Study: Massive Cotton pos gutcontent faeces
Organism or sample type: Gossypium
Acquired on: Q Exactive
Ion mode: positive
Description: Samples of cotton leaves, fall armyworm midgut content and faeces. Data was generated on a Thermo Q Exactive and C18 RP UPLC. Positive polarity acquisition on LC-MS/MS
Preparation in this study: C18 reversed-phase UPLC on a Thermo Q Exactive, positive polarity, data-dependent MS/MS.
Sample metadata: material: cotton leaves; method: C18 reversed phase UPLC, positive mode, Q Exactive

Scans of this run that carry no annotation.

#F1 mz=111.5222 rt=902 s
strong (>30%): 89.0026 88.0048
medium (5-30%): 98.0078 97.0101 79.9974 78.9995
weak (<5%): 100.0113 97.0129 91.0062 70.0658

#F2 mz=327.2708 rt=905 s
strong (>30%): 327.2711 95.0164 77.0059
medium (5-30%): 309.2611 118.0325
weak (<5%): 233.8993 217.0617 215.0747 190.9003 151.9861 131.0523 108.9454 101.0876 97.1017 85.0765 83.0861 81.0703 69.0705

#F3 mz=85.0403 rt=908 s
strong (>30%): 85.0402 68.0501 58.0658 58.0294

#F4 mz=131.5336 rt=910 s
strong (>30%): 88.0048 78.9996
medium (5-30%): 115.9643 111.0202 97.0098
weak (<5%): 120.8732

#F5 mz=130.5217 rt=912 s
strong (>30%): 126.9721 108.0231 87.0044 85.0074 77.9992 76.0021
medium (5-30%): 113.9637 97.0153 72.0814 67.9353 66.9969

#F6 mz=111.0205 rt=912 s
strong (>30%): 88.0048 78.9996
medium (5-30%): 97.0100 87.0045 77.9994
weak (<5%): 94.0652 70.0657 54.0625

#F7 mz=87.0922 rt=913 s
strong (>30%): 87.0922 70.0658
weak (<5%): 60.0451 59.0611 58.0620

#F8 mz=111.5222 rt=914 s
strong (>30%): 89.0025 88.0048
medium (5-30%): 98.0078 97.0101 79.9972 78.9996
weak (<5%): 100.0115 91.0067 70.0657

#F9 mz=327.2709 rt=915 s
strong (>30%): 327.2707 95.0163 77.0059
medium (5-30%): 309.2601 262.8950 118.0322 83.0859
weak (<5%): 267.8144 263.8893 249.2573 234.8993 173.0997 109.1013 98.9841 97.1016 92.9639 84.9050 69.0704

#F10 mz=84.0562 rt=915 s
strong (>30%): 84.0561 57.0535 56.0502
weak (<5%): 51.8943

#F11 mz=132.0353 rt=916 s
strong (>30%): 89.0025 88.0048
medium (5-30%): 117.9597 116.9723 115.9644 112.0183 111.0207 98.0078 97.0101 79.9973 78.9995
weak (<5%): 100.0145 91.0091

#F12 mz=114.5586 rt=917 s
strong (>30%): 71.0297 62.0245
medium (5-30%): 92.0001 91.0014 82.9950 81.9964 73.0768 70.0089 59.0372
weak (<5%): 98.9237

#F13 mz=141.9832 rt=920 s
strong (>30%): 118.9676
medium (5-30%): 141.9832 128.9631 100.9572 59.9309
weak (<5%): 105.0607 102.9222 100.0872

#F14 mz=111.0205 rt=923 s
strong (>30%): 88.0048 78.9995
medium (5-30%): 97.0100
weak (<5%): 90.0279 77.9995 69.0964 53.0144

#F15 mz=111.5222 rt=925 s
strong (>30%): 89.0025 88.0048
medium (5-30%): 98.0076 97.0100 79.9973 78.9996 70.0657
weak (<5%): 95.0608 91.0065 90.0478 79.9997 74.8878 56.9527

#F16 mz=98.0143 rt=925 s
strong (>30%): 57.0454
medium (5-30%): 71.0610 70.0658

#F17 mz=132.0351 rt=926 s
strong (>30%): 89.0024 88.0048
medium (5-30%): 117.9597 116.9720 115.9643 112.0181 111.0205 100.0143 98.0077 97.0101 79.9973 78.9996
weak (<5%): 118.9679 109.0322 101.0540 70.0683 55.0028

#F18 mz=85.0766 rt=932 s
strong (>30%): 85.0766
medium (5-30%): 68.0501 58.0658
weak (<5%): 58.0294 56.0501

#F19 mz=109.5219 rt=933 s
strong (>30%): 87.0046 77.9994
weak (<5%): 90.9483 89.0089 86.0069 77.0017 72.9378 69.0453 65.9930

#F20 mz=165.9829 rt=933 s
strong (>30%): 142.9670
medium (5-30%): 165.9829 124.9565 115.9643 102.0223
weak (<5%): 151.0748 143.0490 125.0382 116.9720 113.0179 84.0120 83.9303

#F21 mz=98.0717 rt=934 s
strong (>30%): 98.0717 57.0454
medium (5-30%): 81.0453 71.0611

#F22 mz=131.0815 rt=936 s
strong (>30%): 88.0049
medium (5-30%): 115.9646 111.0206 97.0101 78.9996
weak (<5%): 116.9721

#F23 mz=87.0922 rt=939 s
strong (>30%): 87.0923 70.0658
weak (<5%): 60.0451 59.0611

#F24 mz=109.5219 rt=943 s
strong (>30%): 87.0046 77.9994
weak (<5%): 89.0088 86.0070 77.0017 74.9982 72.9377 69.0454 68.9941

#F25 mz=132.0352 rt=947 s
strong (>30%): 89.0025 88.0048
medium (5-30%): 117.9600 116.9721 115.9644 112.0182 111.0206 100.0144 98.0077 97.0100 79.9973 78.9996
weak (<5%): 91.0092

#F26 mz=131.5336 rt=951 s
strong (>30%): 88.0048 78.9996
medium (5-30%): 116.9721 115.9643 111.0205 97.0099
weak (<5%): 100.8976 94.8988 89.9786

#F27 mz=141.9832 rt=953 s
strong (>30%): 118.9676
medium (5-30%): 141.9834 100.9571 100.0872 59.9308
weak (<5%): 112.0874 60.0450

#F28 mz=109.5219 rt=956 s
strong (>30%): 87.0046 77.9994
weak (<5%): 96.0099 89.0086 86.0068 77.0016 72.9378 69.0453 65.9929

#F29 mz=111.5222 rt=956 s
strong (>30%): 89.0025 88.0048
medium (5-30%): 98.0077 97.0100 79.9973 78.9996 70.0657
weak (<5%): 100.0116 78.9297 75.0609

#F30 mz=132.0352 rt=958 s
strong (>30%): 89.0025 88.0048
medium (5-30%): 117.9596 115.9643 112.0182 111.0205 98.0077 97.0100 79.9973 78.9995
weak (<5%): 116.9721 100.0142 100.0108 91.0092 70.9921

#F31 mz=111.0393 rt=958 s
strong (>30%): 88.0048 78.9996
medium (5-30%): 97.0099 70.0657
weak (<5%): 77.9994

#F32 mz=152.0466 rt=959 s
strong (>30%): 111.0205 88.0048
medium (5-30%): 138.9801 133.9748 115.9643 100.0143 97.0100 78.9995
weak (<5%): 116.9722 91.0090 69.9941

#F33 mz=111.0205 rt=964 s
strong (>30%): 88.0048 78.9996
medium (5-30%): 97.0100 87.0047 84.8804 83.8910 70.0658

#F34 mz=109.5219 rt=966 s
strong (>30%): 87.0046 77.9994
weak (<5%): 89.0087 86.0069 77.0016 72.9379 69.0454 68.9942 68.0501

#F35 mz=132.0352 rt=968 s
strong (>30%): 89.0025 88.0048
medium (5-30%): 117.9598 116.9722 115.9644 112.0183 111.0207 97.0102 79.9973 78.9995
weak (<5%): 118.9675 115.1042 100.0141 99.8997 98.0077

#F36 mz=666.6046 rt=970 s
strong (>30%): 171.0140 153.0035
medium (5-30%): 643.5892 391.3060 389.2898 194.0300 178.0348 155.0191 137.0085 121.0139
weak (<5%): 414.3199 343.0211 162.0405

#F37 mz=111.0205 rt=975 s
strong (>30%): 88.0048 78.9995
medium (5-30%): 97.0101 87.0046 70.0658
weak (<5%): 106.1110 77.9995

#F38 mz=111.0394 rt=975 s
strong (>30%): 88.0047
medium (5-30%): 97.0100 78.9995 70.0657
weak (<5%): 60.9944

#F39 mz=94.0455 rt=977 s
strong (>30%): 71.0297
medium (5-30%): 62.0245
weak (<5%): 94.0455 85.8809 58.9546 57.0587 52.0629

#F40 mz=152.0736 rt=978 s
strong (>30%): 111.0206 88.0048
medium (5-30%): 138.9801 133.9748 115.9644 100.0144 97.0101 78.9996
weak (<5%): 116.9721 91.0092 69.9942

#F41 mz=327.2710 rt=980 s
strong (>30%): 327.2714 95.0164 77.0060
medium (5-30%): 309.6713 309.2602 307.0817 293.8572 286.0673 272.7035 266.7294 262.8953 234.9003 216.9013 155.8492 133.0862 131.0524 118.0322

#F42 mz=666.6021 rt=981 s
strong (>30%): 643.5873 391.3054 171.0139 153.0034
medium (5-30%): 389.2900 194.0294 155.0190 137.0085
weak (<5%): 629.2372 625.5760 615.3539 464.7216 414.3213 407.3007 398.3161 184.0731 178.0352 156.9988 121.0138 90.1008

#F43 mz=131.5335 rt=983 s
strong (>30%): 88.0048 78.9996
medium (5-30%): 115.9645 111.0204 97.0100
weak (<5%): 116.9726 70.0028 67.0186 63.0196

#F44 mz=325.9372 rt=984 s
strong (>30%): 294.0717 261.8947 243.8841 233.9000
medium (5-30%): 303.0780 286.0561 285.0663 284.9102 277.0506 264.0624 238.8791 220.8680 215.8890 192.8727 180.0033 116.9722 93.9701 50.0374

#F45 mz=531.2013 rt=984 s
strong (>30%): 531.2011 513.1913
medium (5-30%): 516.1775 498.1660 485.1949 483.1452 481.2763 470.1357 439.7964 215.8967 215.8833 193.8481 149.9033 57.9864
weak (<5%): 62.0711

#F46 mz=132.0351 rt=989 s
strong (>30%): 89.0025 88.0048
medium (5-30%): 117.9598 116.9722 115.9643 112.0184 111.0206 100.0144 98.0078 97.0100 79.9973 78.9996
weak (<5%): 118.9674 91.0092 53.9508

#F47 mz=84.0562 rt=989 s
strong (>30%): 84.0561 57.0535 56.0502
weak (<5%): 67.0299 52.0302

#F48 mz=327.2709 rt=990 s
strong (>30%): 327.2710 95.0164 77.0060
medium (5-30%): 309.2607 262.8943 236.9949 222.2498 199.8356 173.0991 159.0105 152.1298 131.0523 118.0320 117.0369

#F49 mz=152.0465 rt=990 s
strong (>30%): 111.0206 88.0048
medium (5-30%): 138.9801 133.9748 115.9644 100.0143 97.0100 78.9995
weak (<5%): 116.9722 91.0092 69.9942

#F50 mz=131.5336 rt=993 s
strong (>30%): 88.0048
medium (5-30%): 115.9643 111.0207 97.0101 78.9995
weak (<5%): 116.9722

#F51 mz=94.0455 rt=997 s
strong (>30%): 71.0298 62.0245
medium (5-30%): 65.9131
